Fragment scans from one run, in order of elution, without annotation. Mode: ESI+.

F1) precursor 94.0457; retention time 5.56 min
[80.035,999]  [82.014,646]  [92.000,201]

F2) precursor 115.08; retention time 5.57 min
[97.065,999]  [79.055,62]  [97.029,51]  [90.948,41]
[91.949,36]

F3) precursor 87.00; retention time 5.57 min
[77.999,999]  [85.008,967]

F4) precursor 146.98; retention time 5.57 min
[123.965,999]  [105.954,112]  [84.960,104]  [119.086,38]

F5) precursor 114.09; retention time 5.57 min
[114.092,999]  [90.948,826]  [79.055,59]  [108.959,52]
[91.058,47]

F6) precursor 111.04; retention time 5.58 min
[88.005,999]  [97.010,433]  [93.071,182]  [87.005,73]
[83.050,70]  [79.019,65]  [91.055,37]

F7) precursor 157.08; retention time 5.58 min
[139.112,999]  [126.956,717]  [97.102,693]  [83.086,580]
[79.022,541]  [81.071,464]  [93.071,410]  [97.065,280]
[115.965,279]  [95.086,246]  [111.117,226]  [139.075,226]
[121.101,211]  [144.966,205]

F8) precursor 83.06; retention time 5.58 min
[83.061,999]  [80.035,276]

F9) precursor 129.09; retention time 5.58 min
[83.086,999]  [111.081,605]  [129.091,369]  [83.050,135]
[93.071,127]  [101.060,82]  [88.969,62]  [111.117,38]
[87.081,38]  [115.039,36]

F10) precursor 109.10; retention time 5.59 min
[109.102,999]  [81.071,458]  [86.007,398]  [81.034,210]
[79.055,88]  [94.042,48]  [87.905,42]  [77.002,35]

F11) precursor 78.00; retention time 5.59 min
[75.497,999]  [77.999,732]

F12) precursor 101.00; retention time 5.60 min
[83.050,999]  [89.003,369]  [98.008,145]

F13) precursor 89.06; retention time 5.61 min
[87.005,999]  [77.999,292]  [86.007,45]

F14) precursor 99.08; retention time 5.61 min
[88.005,999]  [81.071,945]  [87.005,805]  [97.010,355]
[99.081,268]  [77.999,184]  [79.055,160]  [90.948,108]
[96.010,67]  [79.000,55]

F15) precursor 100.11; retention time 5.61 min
[89.003,999]  [83.086,976]  [86.004,508]  [88.005,381]
[100.113,362]  [98.008,234]  [76.999,228]  [97.010,140]
[95.010,105]  [82.074,52]

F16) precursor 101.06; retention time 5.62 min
[83.050,999]  [101.060,478]  [89.003,147]  [90.001,80]
[84.090,36]

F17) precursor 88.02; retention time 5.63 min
[86.007,999]  [88.022,203]  [85.007,100]  [77.002,94]

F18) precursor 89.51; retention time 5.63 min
[87.005,999]  [77.999,268]  [75.497,64]

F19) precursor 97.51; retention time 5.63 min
[86.007,999]  [77.002,197]  [90.948,110]  [79.055,108]
[88.953,55]

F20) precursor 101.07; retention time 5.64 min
[83.050,999]  [89.003,254]  [101.072,137]  [98.008,99]
[84.090,75]  [83.086,41]

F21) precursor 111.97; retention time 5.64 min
[89.003,999]  [98.008,253]  [88.953,247]  [88.005,65]
[111.969,44]  [79.997,36]

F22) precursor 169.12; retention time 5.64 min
[107.086,999]  [151.112,396]  [123.117,243]  [109.101,207]
[95.086,168]  [93.070,155]  [81.071,125]  [169.122,125]
[109.065,76]  [133.102,41]  [111.081,40]

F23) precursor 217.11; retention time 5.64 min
[217.106,999]  [155.070,902]  [173.081,761]  [111.044,701]
[101.061,155]  [199.095,102]  [129.055,102]  [129.070,84]
[84.960,70]  [89.060,66]  [130.032,55]  [208.797,52]
[111.118,50]  [76.046,49]

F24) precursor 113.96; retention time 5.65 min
[90.948,999]  [108.959,70]  [79.055,69]  [96.081,52]
[91.058,42]

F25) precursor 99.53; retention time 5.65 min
[88.005,999]  [81.071,369]  [97.010,279]  [83.086,109]
[86.004,75]  [79.055,70]  [87.005,42]

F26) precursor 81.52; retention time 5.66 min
[79.019,999]  [79.055,635]

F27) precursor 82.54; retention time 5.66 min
[80.035,999]  [75.497,99]

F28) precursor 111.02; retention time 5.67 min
[88.005,999]  [97.010,337]  [87.005,105]  [93.070,100]
[83.050,61]  [79.000,57]  [91.055,46]

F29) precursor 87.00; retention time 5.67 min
[78.000,999]  [85.007,872]  [80.975,584]

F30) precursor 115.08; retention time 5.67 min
[97.065,999]  [90.948,57]  [79.055,55]  [91.949,40]
[92.000,39]

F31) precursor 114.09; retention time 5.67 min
[114.092,999]  [90.948,782]  [108.958,61]  [79.055,54]
[91.058,36]  [96.081,34]

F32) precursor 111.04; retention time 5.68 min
[88.005,999]  [97.010,301]  [93.071,82]  [79.000,58]
[87.005,55]  [83.050,44]

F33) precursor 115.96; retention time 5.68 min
[75.027,999]  [93.037,720]  [92.949,390]  [88.076,152]
[98.068,100]  [93.000,97]  [111.012,53]

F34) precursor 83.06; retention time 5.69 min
[83.061,999]  [80.035,68]

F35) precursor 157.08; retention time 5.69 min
[139.112,999]  [115.965,980]  [126.956,931]  [97.102,746]
[97.065,448]  [79.022,439]  [111.081,409]  [111.117,395]
[95.086,394]  [121.101,381]  [81.070,356]  [93.071,341]
[139.075,337]  [83.086,293]

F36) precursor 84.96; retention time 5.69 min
[84.960,999]  [85.029,175]  [85.065,164]  [84.913,13]

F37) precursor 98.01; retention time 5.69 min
[87.005,999]  [77.999,158]  [90.948,103]  [96.010,94]

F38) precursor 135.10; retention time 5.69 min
[107.086,999]  [107.050,490]  [79.055,283]  [93.070,237]
[95.050,196]  [91.055,88]  [89.060,82]  [109.065,56]
[111.110,43]  [93.065,42]

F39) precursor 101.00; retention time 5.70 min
[83.050,999]  [89.003,397]  [98.008,116]  [84.090,47]
[83.086,41]  [90.001,34]

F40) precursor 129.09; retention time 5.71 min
[83.086,999]  [111.081,731]  [129.091,316]  [83.050,190]
[101.060,70]  [111.044,54]  [93.071,54]  [88.969,50]

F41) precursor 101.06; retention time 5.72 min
[83.050,999]  [101.060,411]  [89.003,177]  [90.001,95]
[98.008,72]  [83.086,33]

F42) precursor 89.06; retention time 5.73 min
[87.005,999]  [77.999,296]  [86.007,43]

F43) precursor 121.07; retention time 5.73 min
[93.070,999]  [91.055,206]  [79.055,52]  [95.050,52]
[79.949,50]  [86.004,35]

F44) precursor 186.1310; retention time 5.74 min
[163.115,999]  [79.022,213]  [145.104,206]  [93.037,182]
[130.122,165]  [186.128,113]  [127.093,108]  [75.027,103]
[84.960,101]  [89.045,82]

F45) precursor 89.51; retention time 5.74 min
[87.005,999]  [77.999,329]  [75.497,73]  [87.506,34]

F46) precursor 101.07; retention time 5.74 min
[83.050,999]  [101.071,151]  [89.002,141]  [90.002,105]
[84.090,75]  [98.008,74]

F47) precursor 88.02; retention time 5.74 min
[86.007,999]  [77.002,242]  [88.022,198]  [85.008,46]

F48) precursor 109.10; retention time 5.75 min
[109.102,999]  [86.008,671]  [81.071,385]  [81.034,178]
[77.002,126]  [79.055,82]  [95.012,62]

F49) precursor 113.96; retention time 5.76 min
[90.948,999]  [108.959,65]  [96.081,60]  [79.055,55]
[91.058,35]

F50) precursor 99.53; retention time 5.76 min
[88.005,999]  [81.071,328]  [97.010,254]  [83.086,131]
[86.004,89]  [79.055,54]  [79.000,45]

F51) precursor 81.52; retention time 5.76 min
[79.019,999]  [79.055,650]

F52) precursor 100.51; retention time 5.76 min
[89.003,999]  [83.050,731]  [83.086,629]  [98.008,410]
[86.004,201]  [76.999,108]  [82.074,64]  [79.997,43]

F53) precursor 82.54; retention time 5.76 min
[80.035,999]  [79.954,80]

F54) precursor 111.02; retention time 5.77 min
[88.005,999]  [97.010,304]  [93.071,93]  [87.005,78]
[83.050,53]

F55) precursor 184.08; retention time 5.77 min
[106.037,999]  [105.034,862]  [184.084,563]

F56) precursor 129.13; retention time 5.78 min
[111.117,999]  [83.086,653]  [111.081,462]  [129.128,216]
[85.102,125]  [83.050,64]  [101.060,58]  [111.044,51]
[118.968,47]  [93.070,41]  [88.969,39]

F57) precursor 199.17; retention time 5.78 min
[111.117,999]  [100.076,396]  [83.086,182]  [81.070,114]
[163.148,97]  [95.086,90]  [97.102,53]  [107.086,52]
[121.102,42]  [181.159,37]  [117.103,36]  [111.081,36]
[93.070,35]  [109.102,30]

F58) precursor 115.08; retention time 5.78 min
[97.065,999]  [79.055,54]  [90.948,52]  [97.102,40]
[91.949,37]

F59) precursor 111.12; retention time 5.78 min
[88.005,999]  [97.010,369]  [93.070,60]  [91.055,53]
[105.034,48]  [83.050,40]  [79.019,40]

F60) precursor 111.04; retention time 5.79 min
[88.005,999]  [97.010,360]  [93.070,94]  [87.005,91]
[83.086,70]  [105.034,54]  [83.050,47]  [91.055,47]

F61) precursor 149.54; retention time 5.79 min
[138.033,999]  [147.039,939]  [121.029,914]  [105.964,520]
[116.967,415]  [140.951,393]  [139.982,300]  [80.946,258]
[129.028,250]  [122.032,122]  [121.101,121]  [126.972,104]
[93.034,86]  [131.050,80]

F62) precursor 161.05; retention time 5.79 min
[147.039,999]  [138.033,934]  [137.987,139]  [105.034,108]
[129.028,95]  [156.044,78]  [117.070,54]  [106.038,49]
[133.065,30]

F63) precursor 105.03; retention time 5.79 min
[95.050,999]  [77.039,169]  [79.055,65]  [81.034,61]
[103.055,41]

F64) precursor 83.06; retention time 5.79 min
[83.061,999]  [80.035,212]

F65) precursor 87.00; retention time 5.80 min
[85.007,999]

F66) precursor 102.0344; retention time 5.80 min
[79.019,999]  [88.024,326]  [90.001,39]  [84.053,35]

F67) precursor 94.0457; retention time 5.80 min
[80.035,999]  [82.014,832]  [92.000,299]  [91.002,195]
[86.869,126]

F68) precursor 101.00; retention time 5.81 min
[83.050,999]  [89.003,458]  [98.008,119]  [90.002,76]

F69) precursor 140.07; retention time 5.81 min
[140.068,999]  [138.033,619]  [116.966,220]  [111.969,110]
[105.034,101]  [129.028,96]  [80.946,52]  [114.090,46]
[116.973,42]  [98.956,27]

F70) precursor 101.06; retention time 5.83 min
[83.050,999]  [101.060,440]  [89.002,166]  [84.089,79]
[90.001,46]

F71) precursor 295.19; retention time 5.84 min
[221.117,999]  [85.029,832]  [175.112,384]  [101.024,383]
[193.123,349]  [181.118,346]  [139.112,236]  [239.128,194]
[83.086,169]  [203.107,168]  [164.092,148]  [133.101,137]
[277.185,72]  [161.096,57]

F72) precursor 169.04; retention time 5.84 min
[107.086,999]  [151.112,295]  [123.117,239]  [109.102,145]
[95.086,140]  [93.071,123]  [81.071,108]  [133.101,80]
[105.034,43]  [109.065,37]  [113.964,33]

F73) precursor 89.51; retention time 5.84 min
[87.005,999]  [77.999,285]  [75.497,77]  [87.506,35]

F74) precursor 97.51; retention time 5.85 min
[86.007,999]  [77.002,410]  [90.948,171]  [79.055,137]
[88.953,100]  [95.012,82]

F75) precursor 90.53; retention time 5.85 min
[88.005,999]  [79.018,292]  [84.946,79]  [87.005,62]

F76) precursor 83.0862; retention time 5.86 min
[83.086,999]  [80.035,68]

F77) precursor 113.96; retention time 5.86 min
[90.948,999]  [108.959,59]  [91.002,56]  [79.055,55]
[91.058,51]  [96.081,42]

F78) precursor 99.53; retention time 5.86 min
[88.005,999]  [81.071,453]  [97.010,388]  [83.086,132]
[79.055,84]  [86.004,75]  [78.999,69]

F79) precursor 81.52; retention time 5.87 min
[79.019,999]  [79.055,979]

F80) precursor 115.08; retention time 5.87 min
[97.065,999]  [91.949,125]  [90.948,72]  [79.055,60]
[97.102,36]

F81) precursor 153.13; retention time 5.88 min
[128.986,999]  [110.976,801]  [153.128,621]  [146.997,551]
[97.065,326]  [135.117,241]  [83.050,221]  [109.101,194]
[121.029,168]  [107.086,163]  [93.070,148]  [83.086,145]
[95.086,122]  [95.050,112]

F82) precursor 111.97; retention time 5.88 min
[89.003,999]  [98.008,315]  [88.953,151]  [88.005,93]
[97.010,41]  [111.970,39]  [79.997,30]

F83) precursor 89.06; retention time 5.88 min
[87.005,999]  [77.999,261]  [86.008,30]

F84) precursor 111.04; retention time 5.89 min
[88.005,999]  [97.010,301]  [93.070,71]  [87.005,46]
[79.000,39]  [83.050,39]  [91.055,33]

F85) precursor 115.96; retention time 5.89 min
[93.037,999]  [75.027,872]  [92.949,472]  [93.000,63]
[88.077,55]  [96.134,43]

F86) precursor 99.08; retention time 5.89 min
[81.071,999]  [88.005,945]  [87.005,586]  [99.081,320]
[97.010,267]  [78.000,180]  [79.055,179]  [90.948,101]
[79.000,79]  [96.010,37]

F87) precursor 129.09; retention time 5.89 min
[83.086,999]  [111.081,694]  [129.091,338]  [111.117,165]
[83.050,97]  [118.968,81]  [88.969,75]  [93.071,65]
[97.065,50]  [85.065,45]  [86.957,44]  [101.060,43]
[78.969,42]  [87.081,40]

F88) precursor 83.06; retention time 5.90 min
[83.061,999]  [80.035,249]

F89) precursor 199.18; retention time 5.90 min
[111.117,999]  [199.180,270]  [100.076,219]  [83.086,121]
[97.102,55]  [163.149,54]  [81.071,30]

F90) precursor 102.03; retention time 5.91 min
[79.019,999]  [88.024,254]  [84.053,41]

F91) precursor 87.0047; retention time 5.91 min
[87.005,999]  [77.999,155]  [85.008,150]

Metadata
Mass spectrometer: Q Exactive
Study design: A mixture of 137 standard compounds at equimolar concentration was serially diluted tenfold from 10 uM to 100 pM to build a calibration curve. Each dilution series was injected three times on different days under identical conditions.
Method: Q Exactive
Material: mixture of 137 standard compounds
Run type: standard
Dose: 1 nM
Dataset: 137 Standarts QE No Background
Keywords: Calibration Curve, 137 Standards
